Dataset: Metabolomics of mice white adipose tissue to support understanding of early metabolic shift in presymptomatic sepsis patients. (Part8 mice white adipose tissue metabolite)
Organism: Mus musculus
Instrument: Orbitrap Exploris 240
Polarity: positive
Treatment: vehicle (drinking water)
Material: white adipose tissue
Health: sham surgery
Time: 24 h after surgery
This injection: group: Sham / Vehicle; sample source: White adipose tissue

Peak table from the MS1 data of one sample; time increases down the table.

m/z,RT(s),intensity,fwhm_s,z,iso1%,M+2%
574.651,397,2.1e5,3,3,75,-
507.281,397,2.1e5,3,-,-,-
257.150,397,2.0e5,5,-,-,-
760.418,397,2.0e5,3,-,-,-
781.882,397,1.8e5,5,3,225,-
510.783,397,1.6e5,3,2,88,-
783.773,397,1.5e5,3,-,-,-
870.615,397,1.3e5,3,-,-,-
879.996,397,1.2e5,3,-,-,-
774.105,397,1.2e5,4,-,-,-
774.217,397,1.1e5,5,-,-,-
99.080,397,1.1e5,8,-,-,-
118.979,397,9.7e4,66,-,-,-
879.619,397,9.5e4,4,-,-,-
401.287,398,9.4e5,3,-,-,-
283.202,398,8.9e5,3,-,-,-
518.801,398,4.8e5,3,-,-,-
233.150,398,4.8e5,3,-,-,-
187.096,398,4.7e5,3,-,-,-
709.710,398,2.8e5,3,3,84,-
169.086,398,2.7e5,5,-,-,-
495.767,398,2.4e5,3,-,-,-
209.078,398,2.0e5,3,-,-,-
153.091,398,1.5e5,10,-,-,-
824.409,398,1.4e5,3,-,-,-
389.239,398,1.1e5,3,-,-,-
634.390,398,9.1e4,3,-,-,-
671.445,398,4.1e5,3,-,-,-
486.287,398,3.3e5,3,-,-,-
503.298,398,1.5e5,3,-,-,-
680.359,398,1.4e5,7,-,-,-
781.586,398,1.4e5,3,-,-,-
393.756,398,1.2e5,3,-,-,-
111.080,398,1.1e5,9,-,-,-
628.340,398,1.1e5,4,-,-,-
359.229,399,7.0e5,3,-,-,-
377.146,399,5.5e5,3,-,-,-
669.002,399,3.6e5,3,3,127,-
646.850,399,3.0e5,5,-,-,-
262.165,399,2.7e5,3,-,-,-
